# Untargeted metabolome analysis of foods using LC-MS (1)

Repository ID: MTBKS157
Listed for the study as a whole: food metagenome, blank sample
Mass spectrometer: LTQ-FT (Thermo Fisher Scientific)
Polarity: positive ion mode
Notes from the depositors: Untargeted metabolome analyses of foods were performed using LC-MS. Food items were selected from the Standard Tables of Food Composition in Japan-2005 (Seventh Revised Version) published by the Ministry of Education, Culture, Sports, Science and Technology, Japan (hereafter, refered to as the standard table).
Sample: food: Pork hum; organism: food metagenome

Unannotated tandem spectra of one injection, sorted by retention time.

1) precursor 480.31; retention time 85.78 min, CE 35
339.376(100); 462.281(4)

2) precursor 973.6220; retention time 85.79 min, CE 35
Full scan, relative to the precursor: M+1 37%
454.545(100); 498.466(23); 521.208(12); 844.055(69); 881.381(22)

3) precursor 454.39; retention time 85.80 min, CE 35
241.095(3); 255.077(5); 275.345(5); 293.272(10); 297.180(6)
311.222(8); 313.288(53); 325.154(3); 339.240(5); 395.365(9)
436.256(100)

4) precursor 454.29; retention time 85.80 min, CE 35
269.186(5); 275.154(5); 283.207(6); 293.316(9); 297.228(3)
311.192(7); 313.288(37); 325.212(4); 393.335(5); 395.215(8)
436.259(100)

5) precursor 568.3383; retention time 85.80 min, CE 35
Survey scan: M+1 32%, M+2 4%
184.032(13); 454.223(3); 455.322(5); 550.434(100)

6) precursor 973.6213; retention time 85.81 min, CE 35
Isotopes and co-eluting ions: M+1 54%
258.049(94); 455.425(46); 486.184(10); 520.102(40); 551.365(41)
583.106(35); 817.466(13); 834.180(100); 893.145(19); 902.264(37)

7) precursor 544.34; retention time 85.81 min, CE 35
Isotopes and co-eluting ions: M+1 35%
183.950(33); 484.322(4); 508.344(3); 520.897(3); 526.379(100)

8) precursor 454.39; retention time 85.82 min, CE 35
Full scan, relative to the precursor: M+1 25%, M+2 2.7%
255.186(4); 269.088(8); 275.340(6); 283.295(4); 293.326(8)
297.213(5); 311.273(5); 325.190(3); 339.216(4); 393.186(5)
395.303(11); 436.278(100)

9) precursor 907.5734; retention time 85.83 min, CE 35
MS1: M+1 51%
313.384(17); 436.278(16); 454.270(100)

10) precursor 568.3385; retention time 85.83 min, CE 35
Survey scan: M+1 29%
184.056(8); 454.517(4); 455.207(4); 550.415(100)

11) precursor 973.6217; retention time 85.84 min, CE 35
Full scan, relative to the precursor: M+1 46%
395.377(31); 474.487(17); 554.655(9); 913.403(29); 933.656(100)
947.020(58); 956.190(93)

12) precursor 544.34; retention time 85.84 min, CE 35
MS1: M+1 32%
184.006(43); 424.414(7); 439.214(13); 482.933(7); 485.478(17)
508.326(22); 526.215(100); 526.868(22); 527.483(6); 528.575(15)

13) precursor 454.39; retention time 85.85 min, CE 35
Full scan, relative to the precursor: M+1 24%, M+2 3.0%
241.121(5); 255.173(3); 269.194(4); 283.299(5); 293.285(10)
311.233(8); 313.385(34); 325.226(5); 393.050(6); 395.321(11)
436.189(100)

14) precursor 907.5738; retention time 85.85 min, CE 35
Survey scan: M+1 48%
313.335(18); 436.222(15); 454.222(100); 846.336(4)

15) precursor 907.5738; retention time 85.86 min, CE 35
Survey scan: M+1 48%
313.248(26); 327.056(6); 394.415(12); 437.249(9); 454.027(100)
455.089(57); 582.478(4); 623.367(6); 626.995(9); 790.571(10)
847.041(24); 890.289(10)

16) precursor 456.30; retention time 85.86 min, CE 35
209.226(14); 256.184(23); 270.212(29); 283.243(15); 284.211(19)
293.159(23); 294.341(29); 297.164(20); 298.198(24); 311.364(21)
312.231(31); 314.341(67); 315.380(20); 326.351(21); 395.122(24)
396.255(75); 437.197(100); 438.221(54)

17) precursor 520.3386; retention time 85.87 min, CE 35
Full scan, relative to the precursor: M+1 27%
184.016(100); 185.030(17); 186.179(7); 502.432(5); 503.450(99)
504.441(79)

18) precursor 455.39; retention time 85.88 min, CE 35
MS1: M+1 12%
157.059(7); 181.163(7); 195.104(9); 223.216(7); 241.112(12)
255.101(14); 269.128(18); 283.287(26); 293.340(38); 294.262(11)
297.205(15); 311.184(31); 314.337(43); 325.135(15); 339.149(16)
395.290(34); 396.299(12); 437.167(100)

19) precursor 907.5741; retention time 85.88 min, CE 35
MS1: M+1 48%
436.137(9); 454.194(100); 661.419(5); 846.105(10); 871.966(9)

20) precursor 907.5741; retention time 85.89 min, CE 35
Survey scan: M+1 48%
436.174(10); 437.095(32); 454.237(100); 455.212(82); 542.278(7)
556.352(6); 572.253(7); 698.757(5); 809.356(8); 847.695(14)
848.565(4); 864.794(3); 889.976(3); 891.005(11)

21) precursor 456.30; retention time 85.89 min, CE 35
156.957(17); 242.135(13); 256.138(17); 269.055(12); 270.202(12)
283.110(23); 284.236(12); 294.329(47); 298.368(33); 311.197(15)
312.186(37); 314.289(46); 315.318(21); 326.189(25); 340.329(14)
396.222(63); 437.251(100); 438.292(65)

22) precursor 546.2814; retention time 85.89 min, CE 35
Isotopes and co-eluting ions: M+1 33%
270.292(5); 362.407(13); 441.246(5); 442.301(11); 528.180(18)
529.237(100)

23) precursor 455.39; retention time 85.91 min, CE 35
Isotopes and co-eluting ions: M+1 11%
156.834(11); 167.103(8); 181.149(9); 227.045(8); 241.130(11)
255.135(15); 269.071(25); 283.045(30); 293.333(46); 297.191(27)
311.107(28); 312.331(8); 314.277(53); 325.226(24); 340.401(9)
395.254(54); 396.250(13); 437.179(100)

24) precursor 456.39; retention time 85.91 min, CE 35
181.056(17); 255.157(29); 256.240(18); 269.068(22); 276.239(33)
283.201(20); 284.162(18); 294.276(72); 298.285(33); 312.242(30)
315.363(48); 326.221(34); 339.209(25); 340.289(32); 395.109(20)
396.191(89); 437.693(21); 438.329(100)

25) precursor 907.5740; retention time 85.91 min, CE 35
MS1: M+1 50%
297.155(21); 313.185(55); 343.183(10); 436.228(11); 437.047(14)
454.230(100); 455.394(91); 547.213(8); 628.144(5); 746.518(8)
767.291(4); 849.363(6); 873.098(25); 889.922(5); 890.640(7)

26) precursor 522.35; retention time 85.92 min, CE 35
184.128(58); 185.021(27); 186.007(31); 211.112(3); 337.387(16)
431.843(16); 445.164(8); 502.246(13); 503.528(100); 504.459(91)

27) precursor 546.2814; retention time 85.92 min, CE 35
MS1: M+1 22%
270.231(4); 288.278(5); 361.290(11); 362.423(13); 441.232(7)
442.239(12); 528.246(31); 529.297(100)

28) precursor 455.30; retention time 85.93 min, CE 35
156.965(12); 163.149(15); 181.063(14); 241.169(20); 255.156(19)
269.104(32); 275.289(29); 283.125(40); 293.333(62); 297.291(40)
311.140(40); 314.312(27); 325.274(28); 339.149(34); 353.270(18)
395.410(70); 436.516(44); 437.320(100)

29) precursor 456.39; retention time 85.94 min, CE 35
205.152(17); 240.967(14); 255.150(17); 256.233(15); 270.221(29)
283.250(16); 284.315(24); 293.253(27); 297.194(22); 298.261(22)
311.218(16); 312.306(30); 313.374(19); 325.251(17); 326.301(19)
340.233(35); 396.225(84); 438.170(100)

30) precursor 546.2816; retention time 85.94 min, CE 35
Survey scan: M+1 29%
270.200(9); 286.174(3); 361.344(9); 362.322(14); 375.465(4)
441.300(6); 442.393(17); 528.483(37); 529.306(100); 530.913(3)

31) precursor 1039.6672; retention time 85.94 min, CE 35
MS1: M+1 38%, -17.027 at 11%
502.545(18); 520.285(100); 534.268(5); 703.404(11); 778.736(4)

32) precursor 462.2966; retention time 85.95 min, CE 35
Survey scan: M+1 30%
290.356(7); 308.380(33); 444.412(100)

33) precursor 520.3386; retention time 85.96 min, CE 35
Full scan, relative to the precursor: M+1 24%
184.092(74); 502.413(100)

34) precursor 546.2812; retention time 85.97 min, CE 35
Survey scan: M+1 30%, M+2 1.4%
269.262(9); 287.187(15); 361.251(26); 441.247(29); 527.661(20)
528.342(100)

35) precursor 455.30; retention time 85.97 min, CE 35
156.936(12); 227.094(14); 241.003(12); 255.098(27); 269.207(33)
275.281(20); 283.130(24); 293.368(57); 297.241(31); 311.280(31)
314.311(37); 325.214(34); 326.342(13); 339.148(22); 395.158(56)
396.474(12); 436.260(45); 437.204(100)

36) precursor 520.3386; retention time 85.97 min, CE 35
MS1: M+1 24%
184.057(64); 185.109(21); 186.118(7); 337.338(5); 503.386(100)
504.402(59)

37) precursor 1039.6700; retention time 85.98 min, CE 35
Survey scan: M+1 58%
466.757(4); 502.422(37); 520.372(100); 605.459(3); 703.712(7)
885.455(3); 977.414(5); 980.475(8)

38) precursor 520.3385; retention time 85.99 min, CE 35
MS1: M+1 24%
184.075(77); 502.495(100)

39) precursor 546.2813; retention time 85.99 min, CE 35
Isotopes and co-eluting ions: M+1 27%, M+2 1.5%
269.274(10); 287.225(8); 361.373(28); 441.311(27); 527.650(15)
528.309(100)

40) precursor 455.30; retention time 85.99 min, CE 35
195.194(19); 223.197(13); 241.135(18); 255.059(35); 269.179(33)
275.242(53); 276.339(21); 283.194(53); 293.277(63); 297.092(54)
311.227(24); 313.263(21); 325.291(30); 339.010(19); 395.278(84)
396.349(16); 436.160(49); 437.243(100)

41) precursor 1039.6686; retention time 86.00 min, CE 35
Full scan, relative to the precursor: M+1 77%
502.271(45); 520.389(100); 540.072(8); 550.713(6); 703.526(17)

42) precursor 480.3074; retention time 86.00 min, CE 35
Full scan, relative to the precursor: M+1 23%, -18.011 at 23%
339.351(22); 340.343(100); 463.247(5)

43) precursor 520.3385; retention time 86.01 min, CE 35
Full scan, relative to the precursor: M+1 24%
184.005(70); 502.464(100)

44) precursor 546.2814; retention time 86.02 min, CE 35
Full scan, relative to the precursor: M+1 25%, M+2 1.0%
269.333(6); 287.298(10); 361.320(20); 441.303(22); 528.116(100)

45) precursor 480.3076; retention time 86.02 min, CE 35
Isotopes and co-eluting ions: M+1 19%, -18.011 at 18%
340.356(100); 463.209(8)

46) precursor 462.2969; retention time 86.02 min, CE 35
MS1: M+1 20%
444.274(100)

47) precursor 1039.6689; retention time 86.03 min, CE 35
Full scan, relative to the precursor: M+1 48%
443.396(5); 502.524(45); 503.489(28); 520.285(100); 521.391(26)
535.091(5); 667.125(8); 981.837(44); 1023.265(17)

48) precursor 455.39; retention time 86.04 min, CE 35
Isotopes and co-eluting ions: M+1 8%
153.194(10); 156.982(10); 227.101(9); 241.242(13); 255.213(17)
269.058(22); 270.272(10); 275.316(11); 283.330(16); 293.304(25)
297.226(13); 311.263(22); 314.271(22); 325.218(15); 339.273(12)
395.231(43); 396.434(18); 437.172(100)

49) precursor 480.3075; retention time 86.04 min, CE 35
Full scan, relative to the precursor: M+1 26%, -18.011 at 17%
339.320(21); 340.313(100); 463.182(8)

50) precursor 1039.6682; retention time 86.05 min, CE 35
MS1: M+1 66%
502.486(13); 503.611(33); 520.343(100); 521.461(42); 534.802(9)
535.441(4); 673.666(6); 703.568(20); 704.464(10)

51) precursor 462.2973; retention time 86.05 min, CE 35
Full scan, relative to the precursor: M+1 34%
444.363(100)

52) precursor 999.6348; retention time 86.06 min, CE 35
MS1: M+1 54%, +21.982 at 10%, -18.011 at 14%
346.948(88); 454.389(100); 631.313(99)

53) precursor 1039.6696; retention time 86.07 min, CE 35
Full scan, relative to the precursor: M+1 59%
502.481(49); 503.543(19); 520.319(100); 521.497(46); 535.214(6)

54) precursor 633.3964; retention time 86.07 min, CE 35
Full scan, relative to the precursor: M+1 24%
303.206(20); 390.940(12); 409.312(10); 475.368(68); 503.380(40)
515.654(33); 523.440(56); 541.653(49); 585.270(21); 590.690(53)
597.457(35); 598.307(23); 601.947(56); 614.705(55); 615.642(100)

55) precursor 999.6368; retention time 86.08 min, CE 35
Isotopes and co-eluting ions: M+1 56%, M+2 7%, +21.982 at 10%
270.993(69); 351.312(71); 432.456(70); 652.713(66); 817.463(100)
980.924(99)

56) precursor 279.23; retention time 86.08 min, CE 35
123.026(14); 137.054(18); 149.190(11); 151.127(17); 161.046(9)
165.074(23); 173.087(19); 177.021(9); 179.131(10); 181.011(9)
191.068(17); 195.009(15); 201.114(15); 204.859(22); 209.094(19)
223.040(22); 243.300(47); 261.185(100)

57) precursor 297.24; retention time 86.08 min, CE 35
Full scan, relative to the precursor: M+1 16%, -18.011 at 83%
196.977(3); 239.124(11); 243.042(3); 255.169(5); 261.060(4)
279.166(100)

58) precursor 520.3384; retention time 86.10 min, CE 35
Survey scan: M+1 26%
183.997(89); 185.002(7); 502.435(100); 503.459(45)

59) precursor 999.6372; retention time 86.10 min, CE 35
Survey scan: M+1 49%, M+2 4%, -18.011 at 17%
313.171(31); 404.235(12); 405.721(54); 551.391(16); 672.068(42)
742.792(100); 870.128(86); 981.362(80)

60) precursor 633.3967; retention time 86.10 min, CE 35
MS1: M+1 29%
230.130(10); 283.210(44); 337.256(46); 401.256(22); 437.469(54)
449.276(23); 517.692(35); 520.386(8); 532.538(70); 595.826(10)
597.011(18); 599.528(40); 615.273(24); 624.525(100)

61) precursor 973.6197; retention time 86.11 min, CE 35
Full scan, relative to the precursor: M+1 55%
437.374(27); 454.466(100); 483.335(14); 637.609(5); 639.508(4)
650.272(8); 666.952(44); 697.240(22); 712.959(16); 854.644(21)
869.468(50); 874.805(9); 875.480(30); 893.781(47); 894.494(50)
896.301(59); 898.157(19); 955.742(8)

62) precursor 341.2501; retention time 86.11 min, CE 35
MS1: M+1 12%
135.144(6); 323.226(100)

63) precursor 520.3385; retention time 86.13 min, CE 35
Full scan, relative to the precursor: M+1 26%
184.013(84); 185.079(7); 502.441(100); 503.429(53)

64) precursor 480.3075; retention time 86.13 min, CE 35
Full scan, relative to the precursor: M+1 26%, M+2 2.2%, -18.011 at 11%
339.309(100); 462.386(5)

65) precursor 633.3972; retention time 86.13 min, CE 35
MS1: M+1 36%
275.183(17); 336.150(15); 411.882(7); 483.135(9); 505.209(10)
520.217(12); 530.522(11); 541.988(13); 550.860(7); 552.341(27)
571.527(13); 575.581(10); 581.205(15); 597.552(42); 610.631(39)
615.244(100); 618.814(5)

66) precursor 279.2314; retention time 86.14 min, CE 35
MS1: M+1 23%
123.042(16); 137.115(21); 148.976(13); 151.095(23); 163.096(12)
165.083(17); 173.054(14); 177.164(11); 179.055(16); 181.169(12)
187.061(11); 195.119(26); 205.080(20); 209.141(20); 223.177(18)
237.144(12); 243.189(73); 261.278(100)

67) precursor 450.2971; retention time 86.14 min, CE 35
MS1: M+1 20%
278.303(4); 432.335(100)

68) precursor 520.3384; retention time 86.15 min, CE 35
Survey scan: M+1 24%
184.011(96); 185.013(11); 502.401(100); 503.480(64)

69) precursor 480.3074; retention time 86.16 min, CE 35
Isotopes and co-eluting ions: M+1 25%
339.337(100); 462.174(7)

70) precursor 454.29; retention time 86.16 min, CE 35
167.149(3); 198.919(3); 240.980(3); 255.018(8); 269.124(5)
275.344(8); 283.038(10); 293.361(21); 297.099(7); 311.317(16)
313.254(42); 325.308(6); 339.190(5); 395.228(14); 436.182(100)

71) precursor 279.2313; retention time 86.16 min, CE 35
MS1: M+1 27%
94.929(12); 109.102(14); 122.982(14); 137.098(26); 151.023(17)
165.003(19); 177.068(15); 179.080(23); 181.177(17); 187.094(17)
195.102(29); 197.097(11); 204.966(23); 209.128(22); 223.087(36)
237.156(10); 243.229(72); 261.212(100)

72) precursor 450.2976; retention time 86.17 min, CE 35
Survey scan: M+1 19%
278.329(4); 432.336(100)

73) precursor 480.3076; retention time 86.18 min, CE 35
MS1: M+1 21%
339.292(100); 462.360(5)

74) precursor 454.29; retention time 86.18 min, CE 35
157.043(4); 195.091(4); 205.233(5); 241.001(5); 269.292(5)
275.275(7); 283.294(16); 297.228(6); 311.194(18); 313.246(34)
325.340(4); 339.285(10); 363.987(5); 393.398(4); 395.434(7)
419.437(6); 436.251(100)
